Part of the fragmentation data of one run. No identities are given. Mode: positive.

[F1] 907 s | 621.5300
101.097 833; 137.079 666; 138.061 778; 239.146 639; 341.088 555; 378.913 611; 385.320 500; 540.974 611; 546.343 583; 559.452 500; 559.544 583; 574.386 1000; 586.558 694

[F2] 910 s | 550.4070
64.977 476; 190.128 452; 215.028 429; 235.208 476; 258.089 500; 299.291 524; 301.067 452; 335.223 929; 383.169 595; 467.204 452; 468.945 476; 469.952 524; 511.318 1000; 514.282 452

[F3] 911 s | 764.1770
139.153 27; 222.082 27; 223.092 90; 343.021 28; 359.070 55; 381.231 28; 404.986 28; 409.761 27; 417.023 44; 441.094 31; 509.092 27; 511.032 24; 682.985 27; 709.347 38; 719.493 27; 746.788 31; 764.184 1000

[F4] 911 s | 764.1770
133.095 40; 164.922 39; 380.401 26; 394.862 24; 418.039 21; 434.094 52; 520.841 24; 531.180 29; 566.832 21; 597.349 24; 648.252 38; 724.563 22; 728.982 28; 729.893 22; 746.939 22; 764.186 1000

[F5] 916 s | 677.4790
106.968 56; 259.103 169; 280.350 51; 285.195 160; 349.354 67; 450.395 84; 509.038 65; 535.968 121; 609.064 51; 625.593 84; 639.364 59; 677.478 1000

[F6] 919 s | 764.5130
99.051 100; 208.041 66; 319.999 56; 376.210 59; 401.237 322; 420.083 135; 455.100 106; 526.930 78; 527.311 56; 529.818 210; 580.354 59; 678.044 75; 691.398 172; 704.651 103; 727.473 63; 747.489 122; 747.751 103; 764.515 1000

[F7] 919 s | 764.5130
254.312 138; 263.260 94; 389.023 120; 519.445 85; 682.983 89; 743.251 80; 764.518 1000

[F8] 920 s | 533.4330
185.029 407; 305.177 1000; 325.035 500; 331.198 463; 396.752 445; 433.140 371; 460.419 371; 474.350 371; 523.525 352

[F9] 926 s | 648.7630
159.966 95; 339.118 116; 342.305 95; 353.263 106; 413.352 95; 496.178 159; 576.509 190; 631.558 143; 648.772 1000

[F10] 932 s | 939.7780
276.054 54; 277.166 84; 279.092 333; 315.182 72; 417.392 72; 532.974 63; 638.067 54; 646.628 69; 683.174 84; 778.502 75; 854.947 66; 855.859 54; 883.217 81; 898.967 54; 899.711 60; 911.923 66; 939.772 1000

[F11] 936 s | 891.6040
228.122 53; 229.140 1000; 230.141 137; 454.137 58; 577.476 135; 637.482 85; 663.462 116; 663.476 64; 692.335 73; 704.561 53; 765.505 79; 792.372 135; 807.333 79; 808.966 53; 874.335 70; 891.592 58

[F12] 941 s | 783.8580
111.116 55; 469.354 73; 496.404 79; 518.859 64; 616.366 55; 631.468 61; 677.449 55; 690.392 64; 711.086 55; 738.362 70; 771.136 58; 783.867 1000

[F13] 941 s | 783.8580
207.034 368; 224.169 632; 305.105 333; 390.248 351; 634.564 333; 699.482 439; 720.508 404; 744.154 351; 755.356 1000; 771.941 351

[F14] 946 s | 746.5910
117.088 133; 174.997 178; 374.109 297; 505.368 252; 566.047 163; 626.517 245; 670.449 163; 673.420 141; 689.541 282; 719.515 141; 746.596 1000

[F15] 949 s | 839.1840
271.052 94; 285.144 131; 537.402 94; 549.830 125; 798.553 94; 839.182 1000

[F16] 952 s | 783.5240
237.222 115; 537.909 104; 547.149 108; 608.122 90; 614.911 72; 632.782 94; 662.724 86; 677.239 130; 693.045 72; 783.531 1000

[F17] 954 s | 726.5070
164.014 50; 213.001 91; 280.198 103; 303.084 73; 416.957 45; 461.299 68; 641.494 58; 644.958 216; 683.464 70; 685.075 68; 685.389 60; 685.416 223; 685.442 790; 685.505 48; 686.418 203; 686.451 1000; 686.535 101; 726.511 103

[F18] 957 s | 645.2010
207.068 514; 245.076 514; 247.141 514; 267.001 514; 440.232 571; 489.440 571; 490.273 1000; 516.881 514; 588.200 571

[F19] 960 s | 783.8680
117.962 88; 336.952 79; 570.086 209; 577.837 105; 579.234 88; 583.989 100; 702.969 75; 703.661 105; 705.117 109; 738.619 109; 741.646 79; 783.874 1000

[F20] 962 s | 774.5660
113.104 70; 113.115 64; 186.131 61; 197.110 52; 371.089 52; 430.733 58; 541.413 52; 568.059 52; 590.908 58; 605.191 52; 622.430 73; 645.354 52; 714.031 58; 740.216 64; 771.977 58; 774.574 1000

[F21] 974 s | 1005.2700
226.958 419; 238.222 279; 355.083 209; 363.236 279; 375.107 593; 429.232 395; 505.224 256; 565.209 232; 587.561 209; 628.463 279; 649.270 221; 723.505 244; 762.062 1000; 769.007 267; 773.518 221; 853.144 209; 890.461 325; 912.674 209; 941.883 349

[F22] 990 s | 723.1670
133.091 800; 249.063 444; 367.061 400; 560.073 444; 623.379 466; 657.025 1000; 679.461 755; 682.955 444; 683.647 422; 707.231 667; 709.232 400

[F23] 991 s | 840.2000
245.120 44; 414.928 46; 430.898 49; 432.918 44; 447.891 61; 499.906 58; 585.408 49; 633.011 44; 635.859 44; 824.274 46; 825.581 54; 840.202 1000

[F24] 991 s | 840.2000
297.984 327; 362.938 1000; 395.018 345; 430.936 727; 431.907 345; 498.897 418; 517.060 400; 620.819 327; 638.149 327; 706.249 364; 796.813 509; 818.227 618

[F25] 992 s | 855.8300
342.958 383; 447.899 553; 447.924 617; 538.871 447; 584.788 659; 610.637 957; 634.776 468; 636.812 404; 645.275 553; 662.353 404; 720.592 510; 747.776 489; 763.674 425; 784.931 510; 814.959 383; 815.531 1000; 816.006 574; 833.592 596; 844.273 468

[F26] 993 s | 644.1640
268.066 191; 288.932 48; 309.083 42; 309.098 148; 310.094 59; 311.090 45; 336.862 47; 356.994 260; 398.024 1000; 399.014 96; 399.028 69; 400.023 53; 402.808 47; 455.757 53; 459.289 40; 509.744 40; 521.094 97; 521.108 190; 523.097 162; 523.491 59; 605.178 57; 644.173 186

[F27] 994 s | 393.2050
81.071 143; 144.992 115; 202.916 134; 223.101 120; 236.862 134; 264.867 115; 277.827 129; 278.184 124; 282.877 1000; 283.059 115; 288.346 249; 290.836 152; 291.850 194; 294.832 207; 302.312 134; 306.976 134; 310.860 350; 310.874 940; 311.828 284; 334.857 383; 335.842 207; 377.235 161

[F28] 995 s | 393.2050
145.956 59; 200.993 59; 254.837 64; 266.959 62; 277.816 61; 277.828 57; 277.845 69; 282.875 208; 288.139 62; 290.819 64; 290.840 215; 291.329 57; 291.839 69; 305.871 78; 306.862 110; 310.842 85; 310.873 365; 310.888 185; 311.839 94; 334.838 151; 334.850 314; 393.208 1000

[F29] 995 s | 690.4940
226.968 52; 237.223 68; 307.114 50; 356.252 50; 549.485 1000; 550.475 60; 550.500 425; 551.515 52; 561.265 232; 565.711 42; 567.731 45; 579.698 40; 596.580 40

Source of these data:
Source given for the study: cover crops
Preparation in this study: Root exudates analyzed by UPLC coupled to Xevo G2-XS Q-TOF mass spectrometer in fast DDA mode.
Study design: Root exudates of about 19 cover crop species were profiled by untapped LC-MS/MS in data-dependent acquisition mode. Each species has about three replicates, alongside pooled QC and blank samples. The design supports comparing exudate profiles between species.
Material: root exudate
Data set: CoverCrop RootExudates LCMS/MS DDA
